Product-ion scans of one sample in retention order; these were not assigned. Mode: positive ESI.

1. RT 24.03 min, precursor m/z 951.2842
415.0623; 32
429.2024; 89
535.2259; 57
541.2516; 36
628.1738; 32
667.6985; 30
846.9761; 27
850.4398; 47
863.0887; 45
879.3674; 37
890.2183; 37
891.3432; 65
908.6947; 100
917.7358; 37
922.7687; 49
934.0027; 74
936.7892; 49
946.9130; 35

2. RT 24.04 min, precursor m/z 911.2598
283.0025; 12
343.0051; 21
344.0388; 14
345.0010; 13
355.0946; 21
356.0953; 25
357.0818; 54
358.0561; 34
359.0594; 30
429.0877; 24
430.1044; 43
431.1041; 100
432.0963; 91
433.0554; 82
434.0535; 33
435.0521; 15
894.2192; 10
895.1927; 17

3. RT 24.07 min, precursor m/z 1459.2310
1160.0448; 5
1174.1606; 5
1233.0785; 4
1234.0768; 13
1247.3219; 7
1248.1217; 21
1262.1288; 7
1321.2850; 11
1322.1202; 39
1335.6957; 74
1336.3087; 100
1351.6056; 22
1352.2700; 33
1409.2146; 11
1410.1403; 52
1424.1946; 32
1426.0288; 22
1442.1985; 10

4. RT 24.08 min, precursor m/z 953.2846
147.0664; 25
149.0454; 49
207.0323; 24
221.0851; 69
225.0436; 73
266.9979; 36
281.0526; 83
282.0527; 45
285.0103; 41
299.0622; 76
300.0626; 32
341.0196; 100
342.0223; 56
355.0717; 53
356.0729; 39
359.0290; 71
360.0315; 24
415.0358; 38

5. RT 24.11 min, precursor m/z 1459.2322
1235.2604; 6
1236.1583; 12
1249.1207; 7
1250.1267; 21
1323.1514; 14
1324.1233; 48
1336.4341; 8
1337.3367; 28
1338.1478; 100
1353.4529; 14
1354.1722; 34
1410.9891; 15
1412.0988; 78
1425.4152; 6
1426.2086; 14
1427.3522; 7
1428.1318; 21
1444.1575; 11

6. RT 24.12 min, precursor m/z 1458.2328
1159.0990; 6
1233.0480; 12
1247.0548; 17
1261.1869; 8
1321.0477; 47
1335.0220; 100
1351.0071; 37
1408.9907; 58
1423.2579; 11
1424.8748; 19
1441.2311; 8

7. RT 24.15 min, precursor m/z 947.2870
327.1767; 29
554.2725; 50
579.0277; 27
603.3534; 48
609.4374; 79
653.3254; 60
861.6916; 61
862.6450; 38
888.8302; 68
890.3323; 54
902.6406; 67
903.6747; 64
911.7585; 100
913.9531; 62
919.8690; 67
921.8057; 73
928.9550; 79
932.5841; 30

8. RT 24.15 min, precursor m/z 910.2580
281.0678; 9
282.1685; 7
283.1539; 8
341.1368; 10
342.0624; 9
343.1143; 14
355.1306; 35
356.1575; 24
357.1626; 43
358.2063; 11
359.1244; 13
429.1288; 32
430.1543; 49
431.1322; 100
432.1067; 41
433.0886; 35
506.2552; 7
893.2811; 21

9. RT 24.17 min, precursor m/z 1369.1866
1248.9304; 14
1336.9941; 100
1353.0472; 17

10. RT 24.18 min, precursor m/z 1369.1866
1248.1090; 11
1336.0420; 100
1351.5505; 4
1352.1892; 13

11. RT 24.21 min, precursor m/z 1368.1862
1247.1132; 14
1335.1090; 100
1351.0616; 15

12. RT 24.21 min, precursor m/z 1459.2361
1235.0710; 14
1248.2306; 6
1249.0961; 18
1263.2371; 8
1322.2216; 13
1323.0511; 54
1335.2159; 5
1336.2299; 23
1337.1038; 100
1352.2611; 8
1353.1829; 32
1410.4395; 13
1411.1254; 60
1424.4358; 7
1425.2063; 17
1426.9956; 20
1442.6462; 13
1443.3727; 9

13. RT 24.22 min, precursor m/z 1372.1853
1251.0874; 10
1339.0043; 100
1354.9619; 14

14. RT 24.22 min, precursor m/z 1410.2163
680.8497; 6
948.9672; 19
1076.9563; 12
1090.8851; 10
1099.4597; 11
1144.9915; 15
1153.9805; 8
1235.0518; 36
1249.2152; 65
1283.0518; 8
1307.0168; 63
1321.0150; 11
1322.1124; 16
1323.1498; 100
1326.1573; 21
1351.3022; 16
1393.6461; 14
1395.1639; 31

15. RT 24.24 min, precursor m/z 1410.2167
782.2972; 8
1103.9318; 10
1114.5522; 12
1172.8102; 7
1179.5291; 9
1188.2073; 17
1189.0413; 8
1234.2349; 21
1239.6270; 18
1248.0571; 37
1282.0375; 10
1287.7247; 12
1321.1304; 35
1322.2493; 100
1325.5273; 13
1333.9425; 9
1341.0514; 14
1392.6211; 18

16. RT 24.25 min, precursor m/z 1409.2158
694.9167; 4
1050.9622; 5
1088.9139; 11
1096.8923; 6
1117.4640; 5
1124.7212; 9
1159.2755; 22
1233.1884; 7
1247.1855; 25
1321.0958; 100
1323.3071; 7
1347.0653; 7
1348.9266; 14
1353.3918; 6
1370.9528; 15
1373.0350; 12
1378.7300; 6
1392.1259; 10

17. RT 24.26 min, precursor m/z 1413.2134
833.3009; 26
953.0675; 19
966.8142; 22
1025.0377; 30
1086.9340; 37
1233.9996; 21
1235.9648; 39
1251.1406; 53
1254.0128; 18
1263.1329; 20
1291.8849; 30
1309.0908; 39
1322.3286; 16
1323.9624; 62
1325.0443; 100
1357.0681; 40
1376.9318; 19
1396.4756; 21

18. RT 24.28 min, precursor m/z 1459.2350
1159.9418; 4
1234.0406; 10
1246.9487; 5
1248.0498; 15
1262.0020; 4
1321.0948; 11
1322.0707; 37
1335.8859; 100
1351.8969; 24
1409.1909; 8
1410.0770; 37
1424.0183; 26
1425.4562; 4
1426.0693; 12
1442.1235; 8

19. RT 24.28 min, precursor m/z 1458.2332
1159.0132; 7
1232.9197; 20
1247.0560; 26
1261.1208; 4
1320.9403; 55
1334.3536; 15
1335.0673; 100
1351.0441; 30
1408.9969; 58
1422.4703; 8
1423.1676; 34
1424.9595; 15
1440.9456; 13

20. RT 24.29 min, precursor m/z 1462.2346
1236.3015; 4
1237.1461; 11
1250.1472; 9
1251.1378; 23
1324.2174; 11
1325.1559; 46
1337.2087; 10
1338.3813; 32
1339.1990; 100
1354.3450; 9
1355.1711; 26
1412.2751; 17
1413.2452; 44
1426.4755; 15
1427.3329; 30
1429.0334; 19
1444.6094; 6
1445.3784; 5

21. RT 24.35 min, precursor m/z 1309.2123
1189.1095; 16
1277.0504; 100
1292.9897; 16

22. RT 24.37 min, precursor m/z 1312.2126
1190.2496; 5
1191.1448; 15
1279.0812; 100
1295.2294; 13

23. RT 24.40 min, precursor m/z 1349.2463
447.5464; 35
671.5203; 35
994.0665; 46
1100.8074; 46
1172.7382; 38
1221.8062; 35
1230.7129; 32
1233.8740; 49
1286.0414; 39
1289.5695; 99
1300.6891; 68
1302.8616; 48
1303.8774; 30
1306.1254; 40
1317.9868; 47
1332.1172; 100
1334.1262; 45
1340.8705; 60

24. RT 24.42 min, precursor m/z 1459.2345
1161.0962; 4
1235.0562; 9
1248.0692; 5
1249.2152; 15
1322.4407; 13
1323.1400; 24
1336.0360; 16
1337.0538; 100
1352.2692; 7
1353.0735; 34
1411.0411; 30
1424.5022; 8
1425.2897; 36
1427.2311; 8
1443.2067; 10

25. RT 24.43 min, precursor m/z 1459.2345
1234.0544; 8
1247.1180; 5
1248.1202; 18
1321.1617; 5
1321.9684; 26
1334.8950; 12
1335.9662; 100
1350.9188; 5
1351.5194; 7
1352.1521; 31
1409.0569; 6
1410.1322; 29
1423.3652; 9
1424.1953; 24
1425.8866; 11
1441.8231; 10

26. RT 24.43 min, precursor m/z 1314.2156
1192.2175; 11
1193.2050; 30
1280.5612; 34
1281.2428; 100
1296.1456; 8
1297.1758; 47

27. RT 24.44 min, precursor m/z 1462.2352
1237.1893; 10
1250.2102; 9
1251.1372; 14
1324.1665; 9
1325.1019; 34
1337.4185; 12
1338.4436; 36
1339.2188; 100
1354.2430; 14
1355.1218; 56
1412.4652; 11
1413.2753; 37
1426.6532; 14
1427.2784; 38
1428.5575; 6
1429.3318; 14
1444.1284; 6
1445.1157; 16

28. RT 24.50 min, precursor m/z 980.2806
221.0863; 5
265.0433; 4
267.0081; 7
281.0515; 62
298.9944; 11
325.0085; 5
341.0337; 28
355.0728; 49
358.9914; 5
415.0247; 8
429.0619; 100
503.0781; 86
963.0618; 11

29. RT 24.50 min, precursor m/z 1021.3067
336.3888; 68
361.1805; 36
474.3539; 50
501.2987; 100
576.8441; 60
692.4783; 100
764.9570; 48
778.7761; 47
837.1297; 58
864.9224; 31
871.8973; 49
960.7080; 32
961.8774; 84
963.1542; 47
980.4509; 49
984.8464; 53
985.7284; 60
1006.7284; 80

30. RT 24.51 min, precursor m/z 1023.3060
341.0605; 21
412.4705; 43
418.4424; 73
502.5020; 62
503.2368; 32
543.5604; 32
643.2219; 20
671.7403; 21
675.2270; 77
740.3351; 60
865.5147; 41
938.3337; 100
963.4276; 31
964.0528; 24
965.1181; 39
967.0468; 42
1005.1111; 42
1011.6332; 62

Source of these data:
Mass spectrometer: LTQ Velos ETD
Sample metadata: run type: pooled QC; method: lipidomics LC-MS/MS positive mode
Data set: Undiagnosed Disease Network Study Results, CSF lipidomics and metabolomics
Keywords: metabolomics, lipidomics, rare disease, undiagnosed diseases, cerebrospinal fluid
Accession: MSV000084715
